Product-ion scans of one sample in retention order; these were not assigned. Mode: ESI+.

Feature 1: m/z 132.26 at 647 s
56.83 : 11
63.71 : 11
69.74 : 16
70.74 : 9
86.62 : 100
87.61 : 7
87.64 : 4
105.42 : 9
119.23 : 7
119.24 : 8

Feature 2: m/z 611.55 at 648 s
70.73 : 100
72.73 : 15
87.57 : 17
120.31 : 11
128.27 : 12
136.20 : 18
146.13 : 11
216.90 : 19
229.86 : 11
244.87 : 12
344.22 : 31
365.41 : 11
520.37 : 10
609.53 : 11

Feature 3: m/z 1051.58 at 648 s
70.73 : 13
72.73 : 22
199.95 : 12
262.89 : 28
340.18 : 42
360.34 : 56
473.62 : 14
658.10 : 17
748.46 : 10
973.21 : 10
1017.63 : 11
1047.82 : 10
1051.53 : 11
1051.59 : 100

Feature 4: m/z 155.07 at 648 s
51.84 : 6
75.64 : 16
77.64 : 9
91.53 : 4
93.53 : 6
101.43 : 15
102.42 : 3
105.41 : 5
108.42 : 4
127.23 : 4
128.23 : 8
129.22 : 11
153.07 : 5
155.07 : 100

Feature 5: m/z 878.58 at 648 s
70.73 : 100
72.73 : 27
86.62 : 17
98.48 : 14
120.32 : 22
121.32 : 14
155.09 : 13
169.07 : 89
196.95 : 35
216.90 : 15
474.62 : 98
475.63 : 30
493.93 : 13
878.58 : 26

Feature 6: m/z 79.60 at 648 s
46.85 : 3
47.85 : 7
49.81 : 8
59.75 : 2
61.23 : 3
61.75 : 19
62.75 : 21
63.71 : 7
64.71 : 100
65.68 : 3
79.60 : 74

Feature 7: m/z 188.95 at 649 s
54.83 : 7
56.83 : 9
63.73 : 8
79.64 : 9
91.53 : 13
117.32 : 8
118.32 : 58
129.23 : 12
133.23 : 8
143.15 : 10
144.12 : 11
169.01 : 12
171.01 : 41
188.95 : 100

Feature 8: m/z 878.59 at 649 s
70.73 : 100
120.32 : 29
126.25 : 7
169.07 : 73
170.06 : 9
194.94 : 6
196.95 : 31
216.90 : 11
296.02 : 23
367.47 : 6
395.71 : 7
474.62 : 94
475.63 : 16
878.58 : 27

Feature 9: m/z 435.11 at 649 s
70.73 : 100
71.72 : 6
72.73 : 8
86.62 : 9
98.48 : 6
120.32 : 6
132.26 : 6
169.07 : 15
184.50 : 4
196.95 : 17
246.40 : 3
296.02 : 4
395.70 : 9
396.71 : 5

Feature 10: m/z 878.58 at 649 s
70.73 : 95
72.73 : 17
86.62 : 23
98.48 : 11
120.32 : 27
169.07 : 69
170.06 : 12
196.95 : 27
216.90 : 11
296.02 : 23
395.70 : 19
474.61 : 100
475.63 : 25
878.58 : 35

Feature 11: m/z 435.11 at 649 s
70.73 : 100
71.72 : 5
72.73 : 16
86.62 : 13
98.48 : 6
120.32 : 7
132.26 : 8
169.07 : 16
170.07 : 5
196.95 : 20
296.02 : 8
393.66 : 5
395.70 : 13
396.71 : 5

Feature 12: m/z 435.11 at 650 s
70.73 : 100
71.72 : 4
72.73 : 6
86.62 : 15
120.32 : 9
126.25 : 2
132.26 : 12
169.07 : 8
184.51 : 2
196.95 : 10
197.95 : 2
296.02 : 8
395.70 : 5
396.71 : 3

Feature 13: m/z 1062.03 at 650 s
70.73 : 18
243.87 : 9
244.86 : 100
342.21 : 18
391.63 : 10
428.04 : 9
456.36 : 18
558.00 : 17
642.75 : 14
837.12 : 43
838.16 : 18
946.99 : 14
1051.10 : 10
1062.03 : 31

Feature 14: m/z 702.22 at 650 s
70.73 : 100
72.73 : 42
86.62 : 34
98.48 : 23
115.37 : 20
120.32 : 27
155.12 : 28
199.95 : 38
227.89 : 31
244.85 : 82
456.36 : 34
586.54 : 34
587.56 : 22
632.50 : 27

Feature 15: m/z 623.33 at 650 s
70.73 : 100
72.73 : 38
84.58 : 22
86.62 : 56
120.32 : 20
183.02 : 29
195.94 : 16
198.96 : 19
212.94 : 19
216.90 : 21
226.86 : 16
244.87 : 22
344.22 : 45
473.57 : 19

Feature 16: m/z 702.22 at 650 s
70.73 : 96
72.73 : 49
86.62 : 23
101.46 : 16
120.32 : 17
155.12 : 18
199.95 : 40
227.89 : 23
229.87 : 10
244.86 : 100
468.53 : 13
586.53 : 21
632.50 : 15
634.55 : 11

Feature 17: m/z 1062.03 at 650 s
70.73 : 16
199.95 : 10
244.85 : 100
245.86 : 16
473.61 : 11
539.65 : 11
586.53 : 17
642.75 : 12
837.13 : 40
838.17 : 23
844.40 : 10
947.00 : 12
1050.06 : 10
1062.03 : 38

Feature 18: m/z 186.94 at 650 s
51.84 : 6
57.72 : 6
61.75 : 62
69.72 : 6
75.65 : 8
90.52 : 10
91.43 : 6
99.47 : 15
104.40 : 9
115.34 : 9
117.33 : 6
127.28 : 14
144.12 : 7
186.94 : 100

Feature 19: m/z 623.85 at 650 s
70.73 : 100
72.72 : 19
84.58 : 28
86.62 : 58
115.36 : 11
185.03 : 13
194.94 : 17
198.92 : 13
212.94 : 17
216.90 : 21
226.86 : 15
228.91 : 30
344.22 : 22
587.56 : 10

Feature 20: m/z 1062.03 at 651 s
70.73 : 9
199.95 : 8
244.85 : 100
245.86 : 14
342.21 : 11
373.42 : 6
456.36 : 8
586.53 : 19
642.75 : 11
837.12 : 44
838.16 : 17
934.54 : 7
1050.06 : 9
1062.03 : 83

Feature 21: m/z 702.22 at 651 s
70.73 : 89
71.72 : 14
72.73 : 33
86.62 : 31
101.46 : 19
120.32 : 30
126.25 : 20
169.07 : 14
199.95 : 45
210.93 : 12
216.90 : 33
227.89 : 30
244.85 : 100
586.53 : 26

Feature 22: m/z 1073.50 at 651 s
70.73 : 17
86.62 : 10
199.95 : 16
227.89 : 7
244.85 : 28
705.29 : 7
828.37 : 7
837.13 : 7
859.84 : 7
954.76 : 12
955.27 : 16
955.80 : 8
1063.09 : 12
1073.50 : 100

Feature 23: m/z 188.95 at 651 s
89.54 : 15
90.53 : 14
91.53 : 41
100.51 : 13
105.41 : 20
115.33 : 23
117.32 : 16
118.32 : 54
131.22 : 14
143.16 : 12
144.15 : 12
171.02 : 75
173.01 : 12
188.95 : 100

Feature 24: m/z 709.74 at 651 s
70.73 : 88
72.72 : 32
86.62 : 22
126.25 : 19
183.02 : 20
194.94 : 16
199.95 : 100
227.89 : 27
244.86 : 43
245.86 : 25
425.95 : 52
426.46 : 18
632.17 : 18
632.51 : 16

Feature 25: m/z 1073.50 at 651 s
70.73 : 5
199.95 : 10
210.93 : 4
227.88 : 5
244.85 : 14
308.06 : 4
828.89 : 7
954.75 : 9
955.27 : 8
956.31 : 4
1062.55 : 4
1063.07 : 11
1063.60 : 4
1073.50 : 100

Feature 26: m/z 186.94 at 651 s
61.75 : 60
62.74 : 5
65.74 : 6
75.64 : 7
77.61 : 5
89.54 : 6
90.52 : 5
97.47 : 5
99.47 : 11
117.31 : 4
117.32 : 4
121.30 : 4
144.12 : 5
186.94 : 100

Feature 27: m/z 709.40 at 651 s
70.73 : 100
72.73 : 34
86.62 : 37
116.34 : 16
182.98 : 19
199.95 : 60
227.89 : 17
244.86 : 53
325.12 : 12
425.95 : 19
426.46 : 13
632.18 : 13
632.51 : 19
642.75 : 14

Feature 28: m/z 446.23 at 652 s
70.73 : 100
86.62 : 24
116.34 : 6
121.32 : 8
138.24 : 7
161.98 : 6
169.07 : 21
170.07 : 10
196.95 : 12
210.93 : 9
220.93 : 6
242.89 : 7
338.10 : 7
409.67 : 8

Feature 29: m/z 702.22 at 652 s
70.73 : 59
72.73 : 27
86.62 : 16
101.46 : 13
120.32 : 14
126.25 : 9
155.13 : 11
167.06 : 8
199.95 : 34
216.90 : 8
227.89 : 20
244.86 : 100
245.86 : 16
586.53 : 14

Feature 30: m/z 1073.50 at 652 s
70.73 : 12
101.46 : 7
199.95 : 24
244.86 : 28
308.06 : 7
409.81 : 6
704.27 : 6
828.89 : 7
837.12 : 8
954.75 : 15
955.27 : 18
955.79 : 9
1063.07 : 7
1073.50 : 100

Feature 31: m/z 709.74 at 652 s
70.73 : 100
72.73 : 49
86.62 : 28
87.57 : 12
120.32 : 18
155.13 : 26
183.02 : 22
199.95 : 97
210.93 : 14
227.89 : 45
244.86 : 31
425.95 : 21
631.83 : 18
632.50 : 25

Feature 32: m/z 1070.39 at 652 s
86.62 : 11
126.25 : 11
199.95 : 19
244.85 : 100
245.86 : 19
355.27 : 11
586.53 : 21
828.38 : 11
837.13 : 24
838.16 : 16
954.75 : 24
1061.51 : 44
1062.03 : 47
1062.55 : 26

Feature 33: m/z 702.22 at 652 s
70.73 : 43
72.73 : 33
86.62 : 19
101.46 : 10
120.32 : 9
126.25 : 8
155.13 : 7
183.02 : 7
199.95 : 35
227.89 : 21
244.86 : 100
245.86 : 11
518.81 : 8
586.53 : 16

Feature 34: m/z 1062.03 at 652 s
70.73 : 19
199.95 : 10
227.89 : 10
244.85 : 100
245.86 : 10
342.21 : 14
456.36 : 12
586.53 : 25
642.75 : 13
837.12 : 49
838.16 : 17
947.00 : 11
1050.06 : 11
1062.03 : 44

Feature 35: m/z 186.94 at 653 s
61.75 : 46
62.74 : 12
63.75 : 4
75.64 : 8
79.60 : 4
86.63 : 5
98.39 : 4
99.47 : 13
100.47 : 4
104.39 : 5
117.32 : 4
127.28 : 11
163.08 : 4
186.94 : 100

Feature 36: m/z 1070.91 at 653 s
70.73 : 19
199.95 : 17
244.86 : 100
308.06 : 11
342.21 : 13
586.53 : 20
837.12 : 35
838.16 : 13
954.75 : 13
955.27 : 14
1061.51 : 38
1062.03 : 37
1062.55 : 23
1063.08 : 17

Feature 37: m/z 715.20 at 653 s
70.73 : 82
72.73 : 15
86.62 : 23
155.13 : 15
199.95 : 80
227.89 : 28
425.95 : 19
637.27 : 77
637.61 : 100
637.96 : 58
638.30 : 21
639.33 : 33
639.67 : 35
640.36 : 15

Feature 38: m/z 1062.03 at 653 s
70.73 : 10
199.95 : 5
244.85 : 86
245.86 : 10
342.21 : 6
456.36 : 7
586.53 : 19
587.56 : 6
642.75 : 9
837.12 : 36
838.16 : 15
934.53 : 7
1050.06 : 6
1062.03 : 100

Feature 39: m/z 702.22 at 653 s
70.73 : 71
72.73 : 29
86.62 : 26
120.32 : 14
126.25 : 11
155.12 : 10
194.94 : 11
196.95 : 9
199.95 : 45
216.90 : 16
227.89 : 23
244.86 : 100
468.53 : 9
586.53 : 23

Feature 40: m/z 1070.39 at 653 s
70.73 : 32
199.95 : 29
244.85 : 100
342.21 : 14
355.27 : 13
586.53 : 28
642.75 : 14
837.12 : 45
838.16 : 17
954.74 : 26
1061.51 : 48
1062.03 : 74
1062.55 : 42
1063.07 : 16

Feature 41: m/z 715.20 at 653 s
70.73 : 85
72.73 : 31
86.62 : 39
88.54 : 16
116.34 : 11
199.95 : 100
227.89 : 22
637.27 : 73
637.62 : 80
637.96 : 58
638.30 : 23
638.64 : 13
639.32 : 30
639.67 : 29

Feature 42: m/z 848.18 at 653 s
70.73 : 43
72.73 : 18
84.58 : 10
225.87 : 10
244.86 : 100
245.86 : 9
342.21 : 8
425.99 : 9
454.32 : 11
586.53 : 11
642.75 : 12
650.43 : 9
658.12 : 19
837.13 : 9

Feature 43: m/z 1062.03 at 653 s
70.73 : 9
199.95 : 6
244.86 : 100
245.86 : 21
342.21 : 10
456.36 : 8
586.53 : 20
642.75 : 9
837.12 : 34
838.16 : 15
844.40 : 7
947.00 : 7
1050.06 : 7
1062.03 : 97

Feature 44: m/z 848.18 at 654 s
70.73 : 53
101.47 : 10
120.32 : 15
173.04 : 11
196.95 : 16
197.94 : 11
225.87 : 32
244.85 : 100
245.86 : 14
340.18 : 22
454.32 : 13
586.53 : 15
658.11 : 25
837.13 : 16

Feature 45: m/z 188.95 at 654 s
54.83 : 11
60.74 : 14
65.75 : 21
89.53 : 20
91.53 : 27
95.49 : 13
115.33 : 44
118.32 : 43
131.22 : 11
143.16 : 15
169.01 : 16
171.02 : 100
172.01 : 13
188.95 : 83

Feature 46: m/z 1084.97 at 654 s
180.98 : 5
210.92 : 7
243.87 : 4
244.85 : 6
281.96 : 5
569.17 : 5
586.53 : 6
668.25 : 5
1017.69 : 6
1061.48 : 7
1062.00 : 6
1062.53 : 9
1063.05 : 6
1084.97 : 100

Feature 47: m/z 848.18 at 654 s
70.73 : 23
86.62 : 9
196.95 : 11
225.87 : 12
244.86 : 100
245.86 : 9
340.18 : 10
342.21 : 7
586.53 : 18
658.12 : 15
837.12 : 7
838.16 : 7
848.19 : 11
848.53 : 9

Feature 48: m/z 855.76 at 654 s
70.73 : 55
72.72 : 14
86.62 : 26
101.47 : 15
120.32 : 13
216.90 : 12
225.87 : 19
244.85 : 100
454.32 : 11
637.96 : 11
658.11 : 30
787.25 : 19
855.73 : 15
856.11 : 17

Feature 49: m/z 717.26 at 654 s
70.73 : 85
86.62 : 44
141.20 : 33
199.95 : 91
227.89 : 45
425.95 : 23
637.62 : 36
637.95 : 83
638.30 : 49
638.64 : 39
639.32 : 100
639.67 : 61
640.01 : 30
716.91 : 22

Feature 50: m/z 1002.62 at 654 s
70.73 : 24
183.02 : 14
194.94 : 16
244.85 : 100
342.21 : 21
355.27 : 10
586.53 : 19
587.56 : 10
642.75 : 14
809.82 : 11
837.12 : 39
838.16 : 11
876.50 : 17
1002.62 : 46

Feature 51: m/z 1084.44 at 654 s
86.62 : 7
120.32 : 5
814.66 : 6
866.08 : 6
919.97 : 5
966.68 : 5
1018.22 : 5
1030.17 : 7
1061.49 : 9
1062.51 : 5
1075.06 : 5
1076.08 : 7
1082.88 : 9
1084.45 : 100

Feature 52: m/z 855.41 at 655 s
70.73 : 30
72.72 : 14
86.62 : 10
173.04 : 10
196.95 : 13
244.85 : 100
586.54 : 13
626.37 : 12
626.88 : 15
658.11 : 20
786.92 : 10
837.13 : 9
855.41 : 17
855.76 : 23

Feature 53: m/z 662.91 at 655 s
70.73 : 100
72.73 : 39
86.62 : 51
101.46 : 25
120.32 : 35
126.25 : 14
167.06 : 12
169.07 : 16
183.02 : 10
210.93 : 15
216.91 : 13
228.91 : 10
244.86 : 56
456.35 : 10

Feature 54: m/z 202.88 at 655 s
54.83 : 12
67.73 : 9
77.64 : 19
85.49 : 11
90.52 : 10
91.52 : 11
103.43 : 20
128.23 : 11
130.23 : 8
132.20 : 9
140.15 : 8
184.93 : 100
185.94 : 13
202.89 : 24

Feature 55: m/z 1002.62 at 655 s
70.73 : 41
84.58 : 14
86.62 : 17
244.85 : 100
331.13 : 13
342.21 : 14
373.42 : 17
473.62 : 12
586.53 : 35
837.12 : 47
838.15 : 13
875.45 : 15
875.97 : 13
1002.62 : 46

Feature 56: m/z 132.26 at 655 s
55.84 : 12
69.74 : 10
70.73 : 5
82.57 : 4
86.62 : 100
88.52 : 5
91.47 : 5
119.23 : 6

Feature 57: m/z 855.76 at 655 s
70.73 : 37
86.62 : 24
169.07 : 12
196.95 : 14
225.87 : 15
244.86 : 100
245.86 : 21
340.18 : 16
454.32 : 11
658.11 : 14
659.14 : 14
787.59 : 16
847.84 : 11
855.75 : 27

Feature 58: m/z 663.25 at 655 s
70.73 : 100
72.73 : 42
84.58 : 18
86.62 : 43
98.48 : 13
120.32 : 23
169.07 : 13
171.07 : 12
210.93 : 15
228.90 : 12
229.86 : 12
244.85 : 91
245.85 : 16
342.21 : 16

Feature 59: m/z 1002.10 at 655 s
70.73 : 100
126.25 : 18
244.86 : 100
373.42 : 19
586.53 : 33
642.75 : 19
655.06 : 21
740.26 : 18
758.79 : 19
837.13 : 36
875.45 : 35
875.97 : 28
876.49 : 22
1002.11 : 59

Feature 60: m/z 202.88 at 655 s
51.85 : 8
57.74 : 8
67.71 : 8
77.64 : 20
82.59 : 18
89.48 : 8
91.53 : 8
105.39 : 13
130.21 : 9
130.23 : 15
167.00 : 10
184.93 : 100
185.94 : 11
202.89 : 33

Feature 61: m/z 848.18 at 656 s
70.73 : 21
86.62 : 8
101.46 : 6
196.95 : 8
225.87 : 12
244.86 : 100
245.86 : 9
340.18 : 9
586.53 : 15
658.11 : 13
659.14 : 9
837.12 : 8
847.84 : 8
848.19 : 8

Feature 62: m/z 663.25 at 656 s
70.73 : 91
72.73 : 69
84.58 : 26
86.62 : 31
98.48 : 20
120.32 : 22
183.02 : 26
208.88 : 20
210.93 : 25
216.90 : 30
244.85 : 100
308.06 : 24
526.44 : 19
586.54 : 28

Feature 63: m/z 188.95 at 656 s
63.73 : 10
83.63 : 6
89.53 : 18
90.53 : 13
91.53 : 11
98.52 : 8
115.33 : 11
117.34 : 9
118.32 : 19
142.15 : 6
143.15 : 16
169.01 : 17
171.02 : 66
188.95 : 100

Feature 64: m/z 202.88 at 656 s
65.74 : 8
67.73 : 6
80.56 : 7
89.43 : 6
102.43 : 10
104.42 : 7
140.15 : 6
155.07 : 7
158.05 : 5
167.00 : 8
174.96 : 6
184.93 : 100
185.93 : 21
202.89 : 46

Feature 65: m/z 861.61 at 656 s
70.73 : 83
173.04 : 35
194.94 : 28
225.87 : 34
244.85 : 72
245.86 : 30
658.11 : 29
792.05 : 58
792.40 : 100
792.74 : 40
793.08 : 49
793.43 : 26
859.93 : 27
861.26 : 37

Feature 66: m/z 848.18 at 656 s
70.73 : 34
86.62 : 12
173.04 : 7
196.95 : 7
225.87 : 17
244.85 : 100
245.86 : 11
340.18 : 14
342.21 : 8
586.53 : 15
658.11 : 16
837.13 : 10
848.18 : 14
848.52 : 10

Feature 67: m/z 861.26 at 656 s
70.73 : 100
86.62 : 26
196.95 : 22
225.87 : 31
244.85 : 72
454.32 : 21
792.05 : 64
792.40 : 88
792.75 : 44
794.46 : 24
859.41 : 29
860.86 : 23
860.91 : 39
861.25 : 21

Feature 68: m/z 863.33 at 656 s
70.73 : 90
173.04 : 32
196.95 : 34
244.86 : 92
245.86 : 25
340.18 : 27
792.74 : 55
794.12 : 45
794.47 : 65
795.15 : 28
861.60 : 39
862.99 : 50
863.33 : 100
863.68 : 40

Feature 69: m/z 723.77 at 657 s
70.73 : 100
84.58 : 25
86.62 : 20
120.32 : 72
126.25 : 17
147.13 : 19
169.07 : 32
216.90 : 25
244.86 : 75
409.78 : 19
510.14 : 23
586.53 : 39
587.56 : 25
611.05 : 30

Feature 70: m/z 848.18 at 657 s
70.73 : 20
225.87 : 10
244.86 : 100
245.86 : 8
340.18 : 8
454.32 : 6
586.53 : 12
587.56 : 7
658.11 : 15
659.14 : 8
837.12 : 9
847.84 : 5
848.19 : 7
848.53 : 8

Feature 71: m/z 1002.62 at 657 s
70.73 : 11
101.46 : 10
244.85 : 100
355.27 : 9
409.81 : 9
428.03 : 10
586.53 : 13
642.75 : 8
758.78 : 8
837.13 : 17
838.16 : 14
875.45 : 15
875.97 : 12
1002.62 : 36

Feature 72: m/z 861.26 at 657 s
70.73 : 81
86.62 : 33
173.04 : 45
244.86 : 93
340.18 : 31
792.05 : 69
792.40 : 100
792.74 : 53
794.47 : 43
855.76 : 28
859.41 : 34
860.92 : 42
861.26 : 42
861.61 : 29

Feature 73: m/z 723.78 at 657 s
70.73 : 100
72.73 : 30
101.47 : 20
126.25 : 17
169.07 : 93
194.94 : 19
199.95 : 20
244.86 : 92
291.94 : 17
381.52 : 17
510.14 : 40
569.18 : 19
586.54 : 58
612.08 : 20

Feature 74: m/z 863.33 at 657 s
70.73 : 100
98.48 : 34
210.93 : 28
225.88 : 46
244.86 : 57
792.40 : 37
792.74 : 54
793.09 : 52
793.42 : 30
794.12 : 56
794.46 : 73
862.99 : 65
863.33 : 59
863.69 : 43

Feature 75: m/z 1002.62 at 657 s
70.73 : 19
86.62 : 15
210.93 : 9
216.90 : 11
244.86 : 100
245.86 : 9
342.21 : 9
456.36 : 8
586.54 : 17
642.74 : 9
837.13 : 18
875.46 : 9
875.97 : 15
1002.62 : 64

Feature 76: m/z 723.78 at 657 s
70.73 : 78
84.58 : 21
120.32 : 37
167.06 : 18
169.07 : 60
196.95 : 27
216.90 : 18
243.87 : 18
244.85 : 100
310.01 : 28
381.52 : 19
510.13 : 27
586.53 : 21
611.05 : 33

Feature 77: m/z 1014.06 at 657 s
70.73 : 14
126.25 : 11
183.02 : 15
208.88 : 9
210.93 : 7
244.85 : 27
245.86 : 10
246.86 : 7
260.91 : 6
887.84 : 6
944.50 : 6
954.75 : 10
1003.67 : 10
1014.06 : 100

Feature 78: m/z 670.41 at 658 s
70.73 : 100
72.72 : 41
74.69 : 10
102.44 : 10
126.25 : 9
136.20 : 9
183.02 : 23
210.93 : 16
244.86 : 26
313.07 : 9
422.94 : 8
425.95 : 12
426.46 : 14
525.93 : 15

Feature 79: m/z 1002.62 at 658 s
70.73 : 20
120.32 : 6
208.88 : 6
244.85 : 100
342.21 : 8
355.27 : 9
456.36 : 6
586.54 : 16
758.78 : 7
837.12 : 16
838.16 : 11
875.45 : 17
875.97 : 18
1002.62 : 52

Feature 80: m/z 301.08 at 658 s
56.83 : 16
57.84 : 24
71.74 : 12
81.64 : 14
84.62 : 100
85.63 : 11
112.38 : 14
120.32 : 10
129.28 : 75
130.25 : 74
130.27 : 10
147.17 : 69
155.15 : 14
271.42 : 11

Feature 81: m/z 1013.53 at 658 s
70.73 : 20
84.58 : 11
86.62 : 18
169.07 : 12
183.02 : 22
210.93 : 20
212.87 : 10
229.86 : 11
244.86 : 26
245.86 : 17
355.28 : 12
1003.14 : 25
1003.66 : 11
1013.54 : 100

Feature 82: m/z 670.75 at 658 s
70.73 : 100
72.73 : 13
84.58 : 6
86.62 : 27
101.46 : 9
168.01 : 6
196.95 : 8
210.93 : 7
244.86 : 11
244.87 : 9
391.64 : 8
416.38 : 7
425.48 : 7
525.92 : 7

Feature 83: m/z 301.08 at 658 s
57.84 : 6
67.74 : 7
71.74 : 6
81.64 : 6
84.62 : 100
85.61 : 7
85.63 : 5
101.50 : 6
129.28 : 57
130.25 : 51
130.27 : 11
147.17 : 31
155.15 : 8
301.08 : 4

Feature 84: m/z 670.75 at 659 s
70.73 : 100
72.73 : 43
84.58 : 22
86.62 : 18
98.48 : 11
120.32 : 16
183.02 : 10
210.93 : 13
244.85 : 17
425.95 : 20
526.95 : 10
632.86 : 9
633.19 : 9
670.50 : 14

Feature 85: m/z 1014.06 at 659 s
70.73 : 42
86.62 : 20
98.48 : 11
183.02 : 19
210.93 : 21
213.89 : 8
244.86 : 38
383.56 : 10
409.82 : 9
422.94 : 8
441.16 : 10
586.53 : 8
828.37 : 8
1014.06 : 100

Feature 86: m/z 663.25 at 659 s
70.73 : 100
71.72 : 14
72.73 : 67
84.58 : 11
86.62 : 34
101.46 : 20
120.32 : 22
183.02 : 13
210.93 : 19
244.86 : 90
245.86 : 15
425.48 : 10
525.93 : 16
586.53 : 13

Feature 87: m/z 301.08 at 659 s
55.85 : 4
71.74 : 4
84.62 : 100
85.62 : 12
85.63 : 6
95.53 : 7
101.50 : 4
129.28 : 33
130.25 : 34
132.24 : 3
147.17 : 22
154.17 : 3
155.15 : 4
301.08 : 6

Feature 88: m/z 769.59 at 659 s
70.73 : 100
72.73 : 11
86.62 : 30
136.20 : 16
155.09 : 20
183.02 : 18
185.03 : 11
210.93 : 16
228.91 : 39
243.87 : 63
244.85 : 15
262.89 : 17
751.56 : 13
769.59 : 11

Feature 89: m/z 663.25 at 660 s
70.73 : 86
72.73 : 69
84.58 : 15
86.62 : 36
101.46 : 15
120.32 : 15
126.25 : 12
183.02 : 11
210.93 : 12
244.86 : 100
245.86 : 13
525.93 : 23
576.36 : 12
586.54 : 20

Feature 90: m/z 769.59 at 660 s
70.73 : 100
86.62 : 31
136.20 : 14
147.13 : 15
155.09 : 26
169.07 : 27
183.02 : 19
196.95 : 17
216.90 : 15
225.88 : 19
243.87 : 78
244.87 : 15
325.12 : 20
383.56 : 31

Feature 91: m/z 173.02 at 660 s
77.64 : 23
91.53 : 5
97.49 : 3
104.43 : 4
109.43 : 5
112.23 : 6
117.32 : 11
118.32 : 5
131.23 : 3
132.23 : 5
144.16 : 6
169.01 : 4
172.99 : 9
173.02 : 100

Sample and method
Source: Pseudomonas aeruginosa
Mass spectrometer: timsTOF Pro
Preparation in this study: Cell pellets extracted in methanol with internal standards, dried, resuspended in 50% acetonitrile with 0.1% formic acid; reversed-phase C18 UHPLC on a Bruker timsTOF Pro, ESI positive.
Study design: Clinical Pseudomonas aeruginosa isolates were grown in LB medium under standard conditions and their cell-pellet metabolomes profiled by untargeted LC-MS. Strains were grouped by virulence (Galleria mellonella model) and biofilm phenotype to find metabolites that distinguish virulent from avirulent strains.
Medium: LB medium
Time: grown to OD600 about 2
Extract: methanol
Method: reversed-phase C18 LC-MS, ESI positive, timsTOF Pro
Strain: isolate MHH16050
Material: bacterial cell pellet
Study: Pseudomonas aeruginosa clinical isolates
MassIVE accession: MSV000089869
